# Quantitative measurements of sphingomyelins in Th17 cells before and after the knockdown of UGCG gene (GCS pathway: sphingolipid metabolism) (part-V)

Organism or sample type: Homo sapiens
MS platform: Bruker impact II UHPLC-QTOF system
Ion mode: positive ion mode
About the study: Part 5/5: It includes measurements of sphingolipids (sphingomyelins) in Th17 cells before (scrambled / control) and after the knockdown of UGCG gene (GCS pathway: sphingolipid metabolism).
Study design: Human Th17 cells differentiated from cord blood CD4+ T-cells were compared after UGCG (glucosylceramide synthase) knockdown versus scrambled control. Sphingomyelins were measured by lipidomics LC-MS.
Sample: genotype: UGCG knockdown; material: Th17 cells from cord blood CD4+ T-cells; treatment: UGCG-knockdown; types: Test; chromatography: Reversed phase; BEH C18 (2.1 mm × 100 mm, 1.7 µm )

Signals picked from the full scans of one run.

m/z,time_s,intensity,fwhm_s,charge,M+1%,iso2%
879.737,324,1.2e3,4,1,78,-
995.686,324,1.2e3,4,1,52,54
794.503,325,1.7e3,7,-,-,-
599.546,325,1.4e3,7,1,51,-
625.515,325,3.0e3,5,1,43,22
599.499,325,1.4e3,5,-,-,-
636.454,325,1.3e3,5,-,-,-
681.485,325,8.2e2,9,-,-,-
623.438,325,8.0e2,4,-,-,-
754.524,325,7.0e2,12,-,-,-
662.471,326,2.5e3,9,1,55,-
645.469,326,9.2e2,6,2,54,-
704.827,326,8.6e2,10,-,-,-
808.565,326,4.2e3,5,1,64,30
579.484,326,2.0e3,5,1,40,-
835.590,327,1.4e3,7,2,82,-
581.393,327,1.2e3,7,1,47,-
549.484,328,3.6e3,10,1,42,18
813.576,328,1.2e3,9,2,83,-
714.527,328,9.1e2,16,-,-,-
385.342,328,1.1e3,10,-,-,-
778.531,328,1.0e3,10,-,-,-
382.365,328,8.2e2,5,-,-,-
795.506,328,8.1e2,7,-,-,-
783.568,329,2.8e3,12,-,-,-
820.513,329,9.0e2,5,-,-,-
792.066,329,8.2e2,11,-,-,-
764.520,330,1.0e3,10,1,70,-
623.454,330,9.8e2,5,2,93,-
818.471,330,7.8e2,15,-,-,-
661.468,330,7.1e2,18,-,-,-
866.608,330,6.9e2,7,1,66,-
723.537,330,6.9e2,5,-,-,-
494.562,330,3.2e3,5,1,53,-
427.375,330,1.1e3,7,-,-,-
675.144,330,8.8e2,6,3,142,-
791.563,331,1.1e3,9,1,60,-
791.243,331,9.3e2,4,1,65,-
689.819,331,7.4e2,9,3,131,-
677.555,331,2.9e3,5,1,51,-
579.416,331,1.0e3,43,-,-,-
790.242,331,8.4e2,4,-,-,-
483.405,332,8.4e2,87,-,-,-
714.502,332,4.0e3,5,1,43,22
601.442,332,9.5e2,6,2,74,-
844.596,332,7.4e2,12,2,84,-
575.499,333,4.6e3,10,1,45,15
538.361,333,1.2e3,5,1,44,-
649.440,333,8.6e2,10,-,-,-
660.471,333,1.4e3,11,-,-,-
576.262,333,1.3e3,4,1,44,61
387.212,333,7.9e2,17,-,-,-
601.515,334,2.7e3,10,-,-,-
806.565,334,2.7e3,4,1,61,-
769.550,334,9.0e2,11,-,-,-
736.579,334,8.1e2,4,-,-,-
713.467,334,3.2e3,5,1,51,30
579.484,334,2.4e3,6,1,49,-
523.468,334,1.3e3,5,1,46,-
832.579,334,1.1e3,5,1,68,-
822.583,334,9.2e2,8,2,70,-
629.370,334,7.7e2,4,-,-,-
697.493,335,5.0e3,4,1,42,20
861.461,335,4.6e3,5,1,61,24
657.500,335,3.0e3,4,1,64,27
607.387,335,2.9e3,4,1,48,19
823.507,335,2.8e3,5,1,63,24
645.343,335,2.2e3,4,1,54,-
493.307,335,1.7e3,4,1,42,54
646.462,335,9.8e2,7,-,-,-
660.802,335,9.7e2,9,3,77,-
721.579,335,9.7e2,5,-,-,-
711.536,335,8.4e2,4,-,-,-
710.334,335,7.8e2,3,-,-,-
371.257,335,7.0e2,13,-,-,-
924.263,335,4.6e3,4,1,89,75
760.197,335,4.2e3,5,1,67,57
845.488,335,2.6e3,5,1,52,-
228.266,336,7.0e2,26,-,-,-
770.052,336,7.8e2,10,-,-,-
655.422,336,7.7e2,5,1,54,-
688.517,337,7.4e2,12,-,-,-
646.407,337,7.0e2,29,-,-,-
645.792,337,9.2e2,8,3,88,-
800.570,337,7.9e2,10,2,92,-
524.370,337,7.8e2,13,-,-,-
690.540,338,4.5e3,7,1,43,13
579.431,338,1.8e3,5,-,-,-
748.540,338,9.8e2,8,-,-,-
631.116,338,7.6e2,8,3,135,-
595.408,338,3.0e3,11,1,52,18
559.373,338,1.0e3,4,1,54,-
363.073,338,7.7e2,44,-,-,-
532.380,338,7.1e2,28,-,-,-
631.571,338,7.1e2,3,-,-,-
744.549,339,2.5e3,9,1,45,-
758.532,339,1.5e3,13,-,-,-
937.656,339,1.1e3,5,2,98,-
538.442,339,8.7e2,3,-,-,-
831.689,339,7.9e2,8,-,-,-
536.161,339,2.2e3,4,1,49,39
523.372,339,1.9e3,7,-,-,-
542.489,339,1.5e3,5,1,43,-
644.490,339,1.2e3,20,-,-,-
770.561,339,9.6e2,13,-,-,-
695.514,339,9.5e2,4,-,-,-
711.489,339,8.2e2,6,-,-,-
406.241,339,8.0e2,8,-,-,-
747.537,339,7.4e2,13,-,-,-
586.434,340,4.3e3,4,1,36,-
689.383,340,9.7e2,5,-,-,-
580.435,340,8.1e2,7,-,-,-
243.285,340,7.3e2,26,-,-,-
549.409,340,3.8e3,4,1,35,-
700.230,340,3.1e3,4,1,61,45
624.390,340,2.3e3,4,1,47,-
557.417,340,7.4e2,4,-,-,-
608.414,340,6.9e2,4,1,63,-
489.312,341,2.8e3,5,1,37,60
764.518,341,2.1e3,5,1,62,-
790.534,341,1.6e3,8,1,54,-
915.644,341,9.3e2,11,2,90,-
778.555,341,8.6e2,9,2,52,-
476.303,341,8.5e2,32,-,-,-
690.386,341,7.4e2,3,-,-,-
571.457,341,7.3e2,42,-,-,-
703.535,341,7.0e2,12,-,-,-
463.411,342,2.5e3,4,1,38,-
585.352,342,1.7e3,4,1,42,-
719.564,342,1.1e3,8,1,55,-
547.398,342,1.1e3,7,1,41,-
646.475,342,1.0e3,9,1,65,-
501.367,342,9.0e2,4,-,-,-
651.452,342,7.5e2,9,-,-,-
748.528,342,1.1e3,6,-,-,-
916.648,342,9.3e2,7,-,-,-
701.406,342,8.5e2,58,-,-,-
687.454,342,6.8e2,5,-,-,-
717.586,343,3.1e3,7,1,56,-
280.160,343,6.8e2,8,-,-,-
258.276,344,6.9e2,75,-,-,-
893.631,344,1.0e3,11,2,116,-
411.380,344,9.2e2,7,-,-,-
449.335,344,8.8e2,8,-,-,-
804.485,344,7.1e2,19,-,-,-
722.505,345,4.0e3,7,1,56,-
844.486,345,1.4e3,5,-,-,-
830.564,345,1.0e3,6,-,-,-
385.809,345,9.0e2,4,-,-,-
394.815,345,7.8e2,3,-,-,-
564.435,345,4.7e3,4,1,37,-
666.599,345,3.4e3,5,1,41,-
548.461,345,3.3e3,5,1,43,-
788.622,345,3.1e3,5,1,54,-
804.547,345,2.7e3,5,1,47,-
846.535,345,1.2e3,6,1,58,-
664.454,345,1.1e3,50,1,59,-
526.479,346,4.0e3,4,1,31,-
820.520,346,3.3e3,4,1,51,-
804.606,346,3.2e3,6,1,51,-
590.450,346,2.2e3,5,1,53,-
692.614,346,1.2e3,5,1,46,-
643.386,346,9.8e2,8,-,-,-
607.514,346,7.8e2,4,-,-,-
574.477,346,3.1e3,4,1,46,-
552.495,346,2.8e3,4,1,50,-
750.559,346,2.3e3,4,1,52,-
716.553,346,2.0e3,15,1,70,-
790.560,346,1.4e3,5,1,60,-
871.618,346,1.4e3,9,1,69,-
653.546,346,8.5e2,5,-,-,-
289.254,346,8.2e2,37,-,-,-
386.375,347,2.3e3,5,-,-,-
834.596,347,1.2e3,15,-,-,-
790.553,347,1.2e3,4,1,73,-
725.521,347,8.5e2,10,-,-,-
551.499,347,8.4e2,5,-,-,-
399.322,347,8.3e2,11,-,-,-
672.491,347,7.1e2,10,-,-,-
313.286,347,7.1e2,2,-,-,-
601.515,347,5.2e3,4,1,42,-
404.385,347,3.6e3,5,1,27,-
734.493,347,3.0e3,6,1,51,26
896.435,347,2.0e3,5,1,53,-
842.387,347,1.7e3,4,1,48,103
387.359,347,1.5e3,4,-,-,-
706.796,347,8.8e2,2,-,-,-
883.522,347,8.6e2,3,-,-,-
788.474,347,8.0e2,3,1,72,-
243.209,347,7.9e2,3,-,-,-
430.178,347,7.6e2,7,-,-,-
706.135,347,7.2e2,5,-,-,-
850.538,347,7.2e2,7,-,-,-
311.236,347,6.9e2,25,-,-,-
852.418,348,4.1e3,4,1,41,64
884.600,348,4.0e3,3,1,56,22
878.431,348,3.1e3,9,1,48,-
729.018,348,1.8e3,3,-,-,-
691.569,348,1.6e3,5,1,54,-
755.033,348,1.6e3,3,-,-,-
